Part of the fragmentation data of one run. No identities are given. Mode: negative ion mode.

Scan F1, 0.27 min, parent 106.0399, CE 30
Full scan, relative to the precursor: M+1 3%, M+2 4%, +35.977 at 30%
106.0400/100
90.0091/2

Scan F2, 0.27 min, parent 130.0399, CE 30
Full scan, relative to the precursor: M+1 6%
130.0398/100
110.0884/8
89.0132/11
77.0193/9

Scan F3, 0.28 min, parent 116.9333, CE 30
99.9245/100
90.0082/9

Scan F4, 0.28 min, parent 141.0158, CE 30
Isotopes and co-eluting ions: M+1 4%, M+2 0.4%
141.0442/42
141.0196/100

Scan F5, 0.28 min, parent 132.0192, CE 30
91.0291/74
80.9631/41
77.0133/100

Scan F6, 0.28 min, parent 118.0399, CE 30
118.0400/100
100.9248/44
91.0291/61

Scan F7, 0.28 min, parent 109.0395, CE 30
109.0395/100
91.0208/8
84.0025/8
82.0288/33
81.0446/9

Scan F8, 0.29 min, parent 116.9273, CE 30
116.9268/100
99.9246/24
90.0083/2

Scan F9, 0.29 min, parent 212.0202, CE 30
156.0115/22
148.1122/100
146.0965/43
141.0005/31
136.0427/22
134.0272/6
92.0493/27

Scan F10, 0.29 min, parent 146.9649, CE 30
88.3696/100

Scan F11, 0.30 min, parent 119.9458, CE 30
117.6696/100
93.3645/76
88.8065/79
76.4782/80

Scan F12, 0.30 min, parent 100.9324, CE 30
100.9323/100
90.4179/7
73.2315/6

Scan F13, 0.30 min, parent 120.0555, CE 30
120.0555/100
104.9541/5
80.9986/5
72.9312/5

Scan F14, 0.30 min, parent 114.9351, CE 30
114.9349/100
97.9299/4
80.2789/1

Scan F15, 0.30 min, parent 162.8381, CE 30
162.8383/100
125.8985/1
83.0934/1

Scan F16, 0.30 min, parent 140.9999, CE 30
131.7799/100

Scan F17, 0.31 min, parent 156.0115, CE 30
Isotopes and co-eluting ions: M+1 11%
156.0115/100
129.0444/2
92.0493/41
78.9719/2

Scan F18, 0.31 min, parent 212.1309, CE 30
156.0115/22
148.1122/100
146.0965/47
141.0006/29
136.0425/23
134.0268/6
92.0493/32

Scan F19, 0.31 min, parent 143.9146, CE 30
143.9147/9
99.9246/100

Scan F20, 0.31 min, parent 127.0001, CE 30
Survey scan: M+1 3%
116.2293/86
79.7864/100
77.2925/94

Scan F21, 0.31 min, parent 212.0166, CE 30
156.0116/19
148.1122/100
146.0965/44
141.0005/28
136.0426/20
92.0493/25

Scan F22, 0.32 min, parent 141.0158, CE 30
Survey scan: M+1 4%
141.0191/100
92.5991/42
74.0440/44

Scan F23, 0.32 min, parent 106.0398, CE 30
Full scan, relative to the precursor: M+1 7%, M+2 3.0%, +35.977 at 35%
106.0399/100
86.2816/3
80.7271/3
78.9065/3
73.8071/2

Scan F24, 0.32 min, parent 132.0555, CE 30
132.0552/100
91.0289/29
81.8468/22
77.0130/69

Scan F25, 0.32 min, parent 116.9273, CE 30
116.9269/100
99.9246/22
90.0082/2

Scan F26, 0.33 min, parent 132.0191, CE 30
101.0927/22
91.0288/39
77.0132/100

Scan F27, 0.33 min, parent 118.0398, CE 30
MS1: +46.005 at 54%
118.0397/100
100.9245/42
91.0289/45
77.0038/8

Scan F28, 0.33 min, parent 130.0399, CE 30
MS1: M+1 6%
130.0401/100
95.9484/12
89.0132/20
83.9441/9
83.8747/10
74.9302/9

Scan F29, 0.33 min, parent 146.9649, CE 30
134.4096/90
124.5031/100
120.5783/94
98.0414/86

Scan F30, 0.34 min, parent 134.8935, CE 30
134.8936/100
85.1032/2
83.8812/2

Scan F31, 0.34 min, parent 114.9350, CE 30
114.9350/100
97.9302/2
73.9651/1

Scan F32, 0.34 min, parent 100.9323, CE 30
100.9324/100
74.0020/5

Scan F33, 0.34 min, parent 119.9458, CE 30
99.9246/100

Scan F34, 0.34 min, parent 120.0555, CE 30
120.0555/100
74.9111/5

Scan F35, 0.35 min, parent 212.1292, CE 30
156.0113/22
148.1122/100
146.0965/46
141.0005/33
136.0426/22
92.0493/27

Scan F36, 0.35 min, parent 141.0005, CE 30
116.8560/98
104.6584/100

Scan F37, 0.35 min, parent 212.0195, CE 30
156.0116/19
148.1122/100
146.0965/41
141.0004/29
136.0428/19
134.0270/5
92.0494/29

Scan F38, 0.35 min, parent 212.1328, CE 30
156.0114/19
148.1121/100
146.0965/43
141.0004/29
136.0426/19
92.0493/28

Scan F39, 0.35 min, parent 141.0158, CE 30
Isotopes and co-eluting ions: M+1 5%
141.0447/49
141.0191/100

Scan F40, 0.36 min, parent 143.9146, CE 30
116.0245/50
99.9246/100

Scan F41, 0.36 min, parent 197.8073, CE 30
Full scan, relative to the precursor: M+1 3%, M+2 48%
197.8073/100
162.8382/94
160.8412/35

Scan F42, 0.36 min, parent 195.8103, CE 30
195.8104/77
160.8412/100

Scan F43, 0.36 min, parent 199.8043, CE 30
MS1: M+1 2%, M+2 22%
199.8044/100
164.8352/58
162.8382/63

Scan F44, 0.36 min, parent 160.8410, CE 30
160.8725/1
160.8656/1
160.8411/100
160.8088/1
160.8011/1

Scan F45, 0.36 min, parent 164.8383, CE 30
164.8706/1
164.8368/100
164.7933/1

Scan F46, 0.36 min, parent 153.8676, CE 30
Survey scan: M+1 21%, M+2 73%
153.8985/1
153.8677/100
153.8444/1

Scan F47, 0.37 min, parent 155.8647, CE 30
155.8647/100
99.9245/4
92.0493/6

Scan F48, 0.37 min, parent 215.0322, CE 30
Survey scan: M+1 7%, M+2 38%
215.0326/100
183.0845/5
182.8582/29
149.1154/25
147.0997/6
142.8401/6
125.8717/6
89.0234/17
87.0859/4
71.0125/5

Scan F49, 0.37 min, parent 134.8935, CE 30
134.8935/100
99.9246/2
92.0240/1

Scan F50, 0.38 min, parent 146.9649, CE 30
91.0030/77
89.1055/88
74.8882/100

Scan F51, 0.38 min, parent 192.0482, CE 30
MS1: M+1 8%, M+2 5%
192.0478/4
74.0057/100
71.9900/10

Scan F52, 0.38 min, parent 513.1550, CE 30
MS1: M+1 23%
289.1020/4
192.0482/100
171.0588/5
74.0057/41

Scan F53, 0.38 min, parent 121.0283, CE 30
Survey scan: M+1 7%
121.0286/100
94.0283/4

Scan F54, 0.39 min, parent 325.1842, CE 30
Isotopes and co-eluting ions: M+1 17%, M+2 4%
325.1843/100
267.0738/2
184.0194/1
183.0114/3
135.0302/1

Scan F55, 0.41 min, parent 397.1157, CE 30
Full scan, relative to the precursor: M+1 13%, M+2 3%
397.1160/100
337.0943/2
307.0844/11
277.0737/28
247.0623/2
217.0523/4
205.0521/10
187.0412/8
169.0304/3
157.0304/9
145.0301/6
125.0234/2
115.0198/3
113.0233/11
101.0234/2
85.0283/2
85.0090/4
71.0125/2

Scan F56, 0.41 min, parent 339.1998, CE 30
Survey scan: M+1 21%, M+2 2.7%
339.1997/100
279.0893/2
274.0669/1
249.0781/1
240.2898/1
219.0676/2
214.9052/4
183.0118/3
177.0567/3
163.1125/1
159.0649/1
145.0611/1
118.0496/1
113.0230/1
104.0337/1
99.0764/1

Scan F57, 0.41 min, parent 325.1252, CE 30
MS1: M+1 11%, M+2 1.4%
145.0608/100
127.0504/11

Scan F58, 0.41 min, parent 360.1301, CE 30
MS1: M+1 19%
224.8237/5
220.7730/7
196.0582/7
180.0660/100
114.0547/16
89.0230/11
71.0127/7

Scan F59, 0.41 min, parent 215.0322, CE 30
153.8434/100

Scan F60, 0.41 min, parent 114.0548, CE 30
114.0549/100

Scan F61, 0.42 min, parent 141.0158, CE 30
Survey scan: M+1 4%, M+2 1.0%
97.8428/99
95.9184/100
81.7610/94
71.9185/80

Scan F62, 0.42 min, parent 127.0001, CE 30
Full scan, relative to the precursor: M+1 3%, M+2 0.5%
107.0747/84
94.1027/100
75.7969/88

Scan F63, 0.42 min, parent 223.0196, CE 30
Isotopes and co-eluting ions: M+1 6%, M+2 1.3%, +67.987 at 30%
141.0159/100

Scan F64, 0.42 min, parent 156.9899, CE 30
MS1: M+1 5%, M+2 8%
113.0961/8
89.0230/100

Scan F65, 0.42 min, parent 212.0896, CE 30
156.0115/20
148.1122/100
146.0964/48
141.0005/28
136.0425/20
130.0863/43
92.0493/28

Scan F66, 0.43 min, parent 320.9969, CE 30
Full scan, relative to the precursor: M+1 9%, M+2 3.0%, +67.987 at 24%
141.0158/100

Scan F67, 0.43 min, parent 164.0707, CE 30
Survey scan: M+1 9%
164.0707/70
147.0441/100
122.0349/17
72.0078/23

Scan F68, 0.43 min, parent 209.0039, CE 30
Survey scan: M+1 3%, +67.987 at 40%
141.0160/24
127.0002/100

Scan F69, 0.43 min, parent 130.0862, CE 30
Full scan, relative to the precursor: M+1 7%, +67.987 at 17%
130.0863/100
110.0708/1
108.7194/1

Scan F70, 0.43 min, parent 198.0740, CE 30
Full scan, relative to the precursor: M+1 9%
184.0426/4
130.0862/100
116.0705/19

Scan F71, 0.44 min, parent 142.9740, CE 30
116.0246/100
106.8738/95

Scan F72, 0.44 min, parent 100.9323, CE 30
100.9323/100
83.9294/1
73.0283/1

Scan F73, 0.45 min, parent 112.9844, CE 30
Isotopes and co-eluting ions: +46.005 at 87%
96.6464/65
85.0283/100
84.0753/53

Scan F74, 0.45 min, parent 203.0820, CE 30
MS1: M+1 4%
203.0821/100
186.0550/6
174.9920/5
159.0918/23
142.0653/24
121.0288/8
116.0494/78
74.0234/24
72.0078/14

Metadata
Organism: Homo sapiens
Instrument: Thermo Q Exactive HF hybrid Orbitrap
Material: iPSC-derived cardiomyocytes
Method: reversed phase C18, negative mode
Treatment: fatty acid supplementation
Genotype: wild type
Time: 12 days
Mass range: lowmz
Dataset: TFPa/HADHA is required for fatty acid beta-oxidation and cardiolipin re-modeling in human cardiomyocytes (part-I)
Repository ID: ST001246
